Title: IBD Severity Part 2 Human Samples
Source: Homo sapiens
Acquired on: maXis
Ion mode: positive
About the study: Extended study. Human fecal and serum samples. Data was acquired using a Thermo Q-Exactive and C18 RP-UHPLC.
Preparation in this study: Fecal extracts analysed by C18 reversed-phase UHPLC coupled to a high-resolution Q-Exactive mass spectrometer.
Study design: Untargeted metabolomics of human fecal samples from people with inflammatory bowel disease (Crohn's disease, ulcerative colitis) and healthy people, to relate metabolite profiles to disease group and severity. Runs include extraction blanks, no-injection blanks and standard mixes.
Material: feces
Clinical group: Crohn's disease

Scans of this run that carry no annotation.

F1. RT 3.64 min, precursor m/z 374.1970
strong (>30%): 358.168 352.672 352.177 314.038 295.038 257.026 215.001 208.095 130.067 120.083

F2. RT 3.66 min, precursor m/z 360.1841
strong (>30%): 358.171 358.123 357.667 357.170 326.132 300.128 284.091 259.111 184.076 133.083

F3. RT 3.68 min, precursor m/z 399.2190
strong (>30%): 397.205 396.703 396.202 343.116
medium (5-30%): 307.105 279.125 276.125 258.111 237.076 165.055

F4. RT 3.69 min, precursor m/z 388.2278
strong (>30%): 361.186 359.135 349.184 317.154 305.161 297.139 279.121 261.122 144.080 89.060

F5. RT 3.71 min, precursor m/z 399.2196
strong (>30%): 397.210 396.707 396.201 375.182 315.088 251.090 237.073 234.101 182.059 84.082

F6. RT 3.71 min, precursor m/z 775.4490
strong (>30%): 644.010 396.020 157.087

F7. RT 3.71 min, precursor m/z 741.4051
strong (>30%): 741.388
weak (<5%): 741.206

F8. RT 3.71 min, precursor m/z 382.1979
strong (>30%): 380.680 380.191 379.686 379.176 366.138 168.100 165.055 133.068 130.084 129.103

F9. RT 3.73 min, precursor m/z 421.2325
strong (>30%): 419.216 418.716 418.217
medium (5-30%): 396.196 393.209 349.188 315.085 266.064 251.093 89.061

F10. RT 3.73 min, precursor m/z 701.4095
strong (>30%): 699.384 698.362
medium (5-30%): 698.283 697.372 644.009 427.226

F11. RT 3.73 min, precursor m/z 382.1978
strong (>30%): 380.185 364.121 358.168 302.892 301.067 285.116 155.074 123.046 108.082 70.066

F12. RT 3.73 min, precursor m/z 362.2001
strong (>30%): 360.193 203.071 141.988 99.043 89.061
medium (5-30%): 359.685 327.086 318.127 221.054 133.089

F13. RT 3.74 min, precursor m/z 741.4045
strong (>30%): 604.170 519.231 314.179 209.092 181.050

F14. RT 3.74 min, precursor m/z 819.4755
strong (>30%): 815.502 731.010 557.182 498.105 179.119 177.115

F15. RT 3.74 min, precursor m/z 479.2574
strong (>30%): 477.243 476.739 476.235
medium (5-30%): 477.744 477.210 398.014 390.203 130.089 120.081 86.097

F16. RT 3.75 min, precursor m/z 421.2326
strong (>30%): 419.218 418.712 418.212
medium (5-30%): 377.209 295.075 277.093 251.091 233.109 133.067 89.062

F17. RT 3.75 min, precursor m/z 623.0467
strong (>30%): 558.021 540.007 477.989
medium (5-30%): 541.009 475.993 455.987 415.973 413.978 393.970 331.952

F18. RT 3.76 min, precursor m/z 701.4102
strong (>30%): 699.401 698.365 645.031 643.999 622.023 607.133 467.081 295.124

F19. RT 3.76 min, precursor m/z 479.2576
strong (>30%): 477.237 476.742 476.249 476.191 335.184 231.105 180.101 121.077 111.042 99.043

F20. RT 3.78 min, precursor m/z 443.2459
strong (>30%): 440.731 440.226
medium (5-30%): 441.733 441.233 418.716 418.214 405.205 349.180 177.112 133.087

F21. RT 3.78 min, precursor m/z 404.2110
strong (>30%): 402.703 401.698 401.195 382.121 375.202 363.119 271.099 260.109 133.084 133.064

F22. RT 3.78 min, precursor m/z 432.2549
strong (>30%): 405.207 393.211 361.186 349.184 305.158 261.130 217.106 177.112 133.086 89.061

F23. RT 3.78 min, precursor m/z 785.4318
strong (>30%): 782.297 781.439 488.098 265.167

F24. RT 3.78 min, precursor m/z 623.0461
strong (>30%): 540.006 477.989
medium (5-30%): 558.017 541.008 475.994 455.987 415.974 413.977 393.970 331.954

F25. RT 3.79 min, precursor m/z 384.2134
strong (>30%): 382.195 381.696
medium (5-30%): 382.160 381.197 369.180 331.218 251.051 206.116 144.078 89.063

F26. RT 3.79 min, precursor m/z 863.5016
strong (>30%): 861.469 800.108 644.012 241.064

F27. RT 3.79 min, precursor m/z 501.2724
strong (>30%): 499.251 498.750 498.249 229.155
medium (5-30%): 499.755 434.187 393.209 349.178 177.108 133.088

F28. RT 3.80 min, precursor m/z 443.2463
strong (>30%): 440.727 440.228
medium (5-30%): 441.738 441.231 343.154 297.137 278.116 180.105 133.086 86.096

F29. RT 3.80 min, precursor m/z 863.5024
strong (>30%): 861.307 671.196 181.051 180.101

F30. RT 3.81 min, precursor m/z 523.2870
strong (>30%): 521.263 520.765 520.269
medium (5-30%): 521.773 498.253 225.159 133.085 111.046 95.050 89.059

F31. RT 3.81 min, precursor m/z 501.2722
strong (>30%): 498.745 498.253 465.758 465.249 434.196 243.125 229.156 133.086 111.045 89.061

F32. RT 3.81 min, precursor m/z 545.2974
strong (>30%): 542.776 542.278 187.107
medium (5-30%): 543.269 465.248 393.204 349.190 261.131 237.125 229.086

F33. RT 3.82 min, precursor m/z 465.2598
strong (>30%): 462.741 462.241
medium (5-30%): 463.745 463.240
weak (<5%): 440.225 437.239 305.159 89.061

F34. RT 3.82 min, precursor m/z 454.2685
strong (>30%): 449.232 437.231 405.211 393.211 349.186 305.156 177.112 133.086 89.060
medium (5-30%): 261.130

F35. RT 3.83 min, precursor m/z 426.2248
strong (>30%): 423.706 423.211
medium (5-30%): 424.219 424.174 424.133 253.090 235.091 128.076 120.082 86.098

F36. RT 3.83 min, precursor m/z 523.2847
strong (>30%): 521.765 521.266 520.768 520.261 133.086
medium (5-30%): 512.286 501.176 398.139 187.107 89.060

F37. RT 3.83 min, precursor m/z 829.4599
strong (>30%): 767.318 644.012 622.035 573.516 301.159 234.079 181.024

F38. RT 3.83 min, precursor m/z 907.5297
strong (>30%): 181.023

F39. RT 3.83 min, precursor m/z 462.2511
strong (>30%): 449.238 440.726 440.222 426.219 393.214 305.163 180.102 133.085 89.061
medium (5-30%): 261.130

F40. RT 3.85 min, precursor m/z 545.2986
strong (>30%): 543.284 542.781 542.278
medium (5-30%): 543.787 349.184 261.137 180.101 177.111 133.087 89.060

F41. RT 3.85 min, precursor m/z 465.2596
strong (>30%): 462.743 462.242
medium (5-30%): 463.243 463.183 438.229 393.206 319.142 308.143 133.084 89.060

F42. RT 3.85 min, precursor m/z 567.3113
strong (>30%): 565.296 564.793 564.293 177.113 133.086
medium (5-30%): 565.271 211.109 186.092 111.042 89.060

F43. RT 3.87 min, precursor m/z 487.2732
strong (>30%): 485.255 484.756 484.253
medium (5-30%): 485.760 462.241 437.240 393.211

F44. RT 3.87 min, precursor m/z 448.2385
strong (>30%): 446.195 445.721 445.220
medium (5-30%): 435.225 419.218 307.143 282.128 261.128 180.101 86.098

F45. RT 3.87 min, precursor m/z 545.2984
strong (>30%): 543.277 542.779 542.276 529.300 177.110 133.086 89.059
medium (5-30%): 543.783 287.150 283.174

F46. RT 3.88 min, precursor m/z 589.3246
strong (>30%): 587.310 586.801 586.301
medium (5-30%): 551.513 437.241 413.202 305.153 300.129 215.143 133.087

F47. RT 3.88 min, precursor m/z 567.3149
strong (>30%): 565.292 564.791 564.289
medium (5-30%): 565.792 393.218 243.125 177.112 133.085 89.060
weak (<5%): 349.185

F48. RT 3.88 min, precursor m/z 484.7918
strong (>30%): 483.203 482.276 481.252 462.239 449.232 448.233 437.242 177.112 133.085 89.059

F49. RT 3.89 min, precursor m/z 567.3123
strong (>30%): 565.292 564.792 564.290
medium (5-30%): 565.798 393.213 177.111 133.087 89.060

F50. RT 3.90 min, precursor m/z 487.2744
strong (>30%): 484.253 133.086 89.060
medium (5-30%): 485.252 440.150 239.142 195.129 177.113 145.085 134.092

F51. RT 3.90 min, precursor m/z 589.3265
strong (>30%): 587.319 586.804 586.303 199.098 133.086 89.061
medium (5-30%): 287.150 283.176 243.120 155.070

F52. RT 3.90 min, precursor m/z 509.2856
strong (>30%): 507.269 506.769 506.268
medium (5-30%): 507.771 481.263 133.087 89.061

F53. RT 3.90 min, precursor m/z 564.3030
strong (>30%): 283.172 180.101 177.112 133.086 89.060
medium (5-30%): 481.270 437.241 393.207 331.177 116.071

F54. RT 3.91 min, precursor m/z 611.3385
strong (>30%): 608.814 608.317
medium (5-30%): 609.316 600.831 565.266 437.236 415.243 239.146 133.087 89.060

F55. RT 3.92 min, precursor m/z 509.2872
strong (>30%): 507.268 506.767 506.265
medium (5-30%): 484.253 481.264 437.231 261.141 180.106 177.109 133.085

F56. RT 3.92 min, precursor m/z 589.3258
strong (>30%): 587.308 586.804 586.305
medium (5-30%): 587.806 349.183 283.172 177.112 133.086 89.061
weak (<5%): 287.151

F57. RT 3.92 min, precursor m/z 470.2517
strong (>30%): 468.232 467.737 467.237 450.193 437.231 347.162 346.158 344.151 296.153 133.087

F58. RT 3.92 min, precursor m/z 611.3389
strong (>30%): 609.322 608.822 608.319 133.086
medium (5-30%): 609.811 331.174 177.107 157.086 95.049 87.045

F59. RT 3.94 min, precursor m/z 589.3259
strong (>30%): 587.306 586.806 586.302 133.086
medium (5-30%): 587.813 438.240 393.209 155.071 89.060 87.045

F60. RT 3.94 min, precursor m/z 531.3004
strong (>30%): 529.282 528.777 528.279
medium (5-30%): 529.780 529.217 481.256 393.210 133.085 89.059

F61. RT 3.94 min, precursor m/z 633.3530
strong (>30%): 630.331
medium (5-30%): 631.831 631.332 630.830 437.236 305.155 177.113 134.092 133.087 89.059

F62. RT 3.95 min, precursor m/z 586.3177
strong (>30%): 243.122 177.111 133.086 89.060
medium (5-30%): 419.224 287.148 239.152 155.071 131.070 111.047

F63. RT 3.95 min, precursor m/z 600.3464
strong (>30%): 481.261 437.234 393.211 349.183 305.155 261.130 177.114 133.086 89.060
medium (5-30%): 173.077

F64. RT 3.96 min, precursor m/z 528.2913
strong (>30%): 492.753 492.255
medium (5-30%): 526.211 525.279 525.207 447.207 303.171 180.106 120.080 89.060

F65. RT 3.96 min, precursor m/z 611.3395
strong (>30%): 609.321 608.821 608.317
medium (5-30%): 609.824 393.204 177.113 133.086 89.061
weak (<5%): 349.190 327.203

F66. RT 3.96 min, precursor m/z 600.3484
strong (>30%): 481.264 437.237 393.211 349.183 305.156 261.130 217.108 177.111 133.086 89.059

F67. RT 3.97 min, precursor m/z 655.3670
strong (>30%): 652.844 652.343
medium (5-30%): 653.843 653.352 653.232 305.153 283.163 261.131 133.086 89.060

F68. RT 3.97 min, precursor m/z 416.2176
strong (>30%): 357.132 251.092 207.065 165.055
medium (5-30%): 271.094 239.070 211.075 208.069 121.029 107.049

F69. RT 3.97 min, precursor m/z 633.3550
strong (>30%): 631.334 630.830 630.329 133.085
medium (5-30%): 631.838 283.175 221.137 219.124 177.113 89.061

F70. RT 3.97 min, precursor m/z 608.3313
strong (>30%): 133.086 89.060
medium (5-30%): 606.177 437.231 419.229 305.158 287.151 177.113 111.044 87.046

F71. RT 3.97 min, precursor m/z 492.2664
strong (>30%): 490.232 456.172 406.102 301.087 221.136 180.102 126.093 111.044 110.072 86.096

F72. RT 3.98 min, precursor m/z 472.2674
strong (>30%): 470.742 470.246 469.739 144.079
medium (5-30%): 470.198 433.001 415.999 305.188 293.185 89.059

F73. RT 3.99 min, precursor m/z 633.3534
strong (>30%): 631.334 630.831 630.331
medium (5-30%): 631.836 177.114 133.086 89.059

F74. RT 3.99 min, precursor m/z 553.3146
strong (>30%): 551.295 550.796 550.294
medium (5-30%): 551.798 534.273 532.266 507.220 393.204 133.086 89.059

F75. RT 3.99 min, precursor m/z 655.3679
strong (>30%): 652.843 652.346 133.085 89.061
medium (5-30%): 653.340 371.231 327.202 177.111 134.090 111.045

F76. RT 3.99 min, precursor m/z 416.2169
strong (>30%): 357.135 251.093 207.065 165.055
medium (5-30%): 358.138 211.077 208.070 192.044 121.027 107.050

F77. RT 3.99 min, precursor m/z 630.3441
strong (>30%): 133.086 89.060
medium (5-30%): 622.850 481.257 349.183 305.162 287.150 261.131 217.107 177.113

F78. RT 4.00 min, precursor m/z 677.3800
strong (>30%): 675.354 674.856 674.354
medium (5-30%): 675.856 437.242 395.059 177.112 173.083 133.087 117.090

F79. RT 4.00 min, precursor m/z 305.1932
strong (>30%): 180.104 124.076 120.081 108.080
medium (5-30%): 245.158 167.097 162.093 121.091 95.085 93.072

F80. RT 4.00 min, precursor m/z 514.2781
strong (>30%): 511.759 511.255 494.506 373.140
medium (5-30%): 512.242 512.159 508.213 391.163 274.115 201.130

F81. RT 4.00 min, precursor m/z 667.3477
strong (>30%): 641.823 641.321 634.339 633.839 633.340 133.086
medium (5-30%): 481.266 437.234 393.206 89.061

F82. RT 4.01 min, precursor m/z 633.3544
strong (>30%): 631.337 630.831 630.328 177.112 133.086 89.060
medium (5-30%): 331.174 239.149 195.124 87.043

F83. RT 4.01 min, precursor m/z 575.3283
strong (>30%): 573.306 572.805 572.305
medium (5-30%): 573.166 572.217 537.269 466.775 401.069 180.103 133.089

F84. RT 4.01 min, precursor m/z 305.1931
strong (>30%): 180.102 138.092
medium (5-30%): 181.105 166.087 162.091 124.076 121.087 120.080 108.081 95.085

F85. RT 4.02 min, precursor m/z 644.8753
strong (>30%): 481.260 437.237 393.212 349.184 305.156 177.111 133.086 89.060
medium (5-30%): 287.147 217.104

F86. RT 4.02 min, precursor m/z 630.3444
strong (>30%): 177.112 133.086 89.060
medium (5-30%): 627.352 375.200 283.174 243.120 239.150 131.070 87.044

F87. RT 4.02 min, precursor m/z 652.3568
strong (>30%): 644.360 305.160 261.134 177.112 133.086
medium (5-30%): 644.867 481.266 331.177 243.123 89.061

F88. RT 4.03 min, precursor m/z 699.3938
strong (>30%): 697.371 696.868 696.372 644.012 133.085
medium (5-30%): 697.311 327.203 239.151 178.120 89.058

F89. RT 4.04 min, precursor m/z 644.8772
strong (>30%): 525.285 481.261 437.234 393.209 349.186 305.157 261.128 133.086 89.060
medium (5-30%): 217.105

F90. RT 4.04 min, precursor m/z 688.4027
strong (>30%): 663.336 656.352 655.854 655.351 133.086 89.061
medium (5-30%): 664.342 663.835 437.239 177.112

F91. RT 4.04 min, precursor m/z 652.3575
strong (>30%): 177.112 133.087 89.060
medium (5-30%): 644.362 331.173 287.151 221.136 199.098 111.043 101.063

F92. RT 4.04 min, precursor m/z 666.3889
strong (>30%): 437.238 393.211 349.183 305.157 261.133 177.113 133.087 89.061
medium (5-30%): 525.289 87.045

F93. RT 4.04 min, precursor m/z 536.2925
strong (>30%): 534.276 513.076 489.256 395.158 356.029 342.068 305.184 297.077 180.102 64.979

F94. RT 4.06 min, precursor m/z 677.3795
strong (>30%): 675.362 674.858 674.355 133.086
medium (5-30%): 675.859 525.286 437.235 331.180 177.114 89.060

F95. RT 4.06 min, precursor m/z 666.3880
strong (>30%): 177.112 133.087 89.060
medium (5-30%): 525.286 481.264 393.208 305.155 261.131 243.125 217.105

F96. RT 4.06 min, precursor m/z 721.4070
strong (>30%): 719.380 718.885 718.382 177.113 133.086 89.060
medium (5-30%): 718.161 710.917 685.853 287.147

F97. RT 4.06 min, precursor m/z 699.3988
strong (>30%): 697.370 696.874 696.370 133.086
medium (5-30%): 644.017 463.255 239.149 177.113 175.098 89.060

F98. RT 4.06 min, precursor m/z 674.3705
strong (>30%): 133.086
medium (5-30%): 666.375 437.239 287.147 239.152 177.112 155.068 131.070 89.060 87.044

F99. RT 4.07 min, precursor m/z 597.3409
strong (>30%): 292.096
medium (5-30%): 294.100 293.101 133.086 89.060

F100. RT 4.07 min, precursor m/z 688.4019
strong (>30%): 688.396 437.235 393.211 349.186 261.131 177.113 133.087 89.059
medium (5-30%): 305.158 221.136

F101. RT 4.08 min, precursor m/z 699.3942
strong (>30%): 697.370 696.871 696.369
medium (5-30%): 697.872 688.384 481.259 261.134 177.113 133.086 89.060

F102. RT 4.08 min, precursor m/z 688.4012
strong (>30%): 349.181 177.113 133.086 89.060
medium (5-30%): 437.233 393.209 305.157 287.148 261.133 173.079

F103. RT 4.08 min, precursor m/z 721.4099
strong (>30%): 719.387 718.886 718.384 177.114 133.087
medium (5-30%): 710.385 327.199 287.147 283.173 89.059

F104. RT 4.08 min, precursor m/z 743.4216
strong (>30%): 741.405 740.897 740.397 177.113 133.086
medium (5-30%): 741.914 732.920 677.350 349.180 89.059

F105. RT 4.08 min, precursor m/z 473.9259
strong (>30%): 472.244 471.909 347.175
medium (5-30%): 472.177 453.165 414.019 350.974 299.197 180.101 86.099

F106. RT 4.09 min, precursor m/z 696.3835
strong (>30%): 688.381 331.175 177.113 133.086 89.060
medium (5-30%): 569.313 287.159 283.180 155.071 87.043

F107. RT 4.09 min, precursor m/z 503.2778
strong (>30%): 501.591 501.264
medium (5-30%): 500.216 492.246 483.224 350.186 320.184 180.102 126.090 83.052

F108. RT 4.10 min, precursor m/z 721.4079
strong (>30%): 719.383 718.884 718.383 133.085
medium (5-30%): 719.886 710.396 221.136 177.112 89.060 87.047

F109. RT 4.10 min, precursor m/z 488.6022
strong (>30%): 486.918 486.586 251.095
medium (5-30%): 486.231 477.226 437.233 305.164 229.153 180.099 177.110

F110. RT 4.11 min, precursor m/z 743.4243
strong (>30%): 741.408 740.892 740.398 722.375 415.254 327.196 177.112 175.097 133.088 89.060

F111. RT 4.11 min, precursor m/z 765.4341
strong (>30%): 763.412 762.907 762.399
medium (5-30%): 763.914 763.295 622.020 437.234 177.112 133.085 89.062

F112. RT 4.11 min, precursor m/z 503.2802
strong (>30%): 501.592 501.256
medium (5-30%): 500.223 481.267 437.243 409.097 349.192 180.101 133.088 89.061

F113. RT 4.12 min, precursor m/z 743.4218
strong (>30%): 741.404 740.897 740.393 177.113 133.086
medium (5-30%): 741.894 732.413 481.262 393.211 89.060

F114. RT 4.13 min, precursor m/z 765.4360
strong (>30%): 763.924 763.400 762.908 762.407 459.278 371.226 177.112 175.096 133.085
medium (5-30%): 463.259

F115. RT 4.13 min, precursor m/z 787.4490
strong (>30%): 784.918 784.422 133.087
medium (5-30%): 785.941 785.428 742.256 622.016 525.289 371.232 305.180

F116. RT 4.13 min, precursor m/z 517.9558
strong (>30%): 516.274 515.937 89.061
medium (5-30%): 481.262 327.204 305.153 177.114 156.078 144.077 133.088

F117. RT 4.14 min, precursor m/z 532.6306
strong (>30%): 530.945 530.610 481.261
medium (5-30%): 530.201 525.293 501.235 499.238 305.153 180.099 133.087

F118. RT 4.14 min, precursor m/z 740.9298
strong (>30%): 177.114 133.086 89.060
medium (5-30%): 481.272 463.251 283.173 265.167 243.120 239.153 99.043
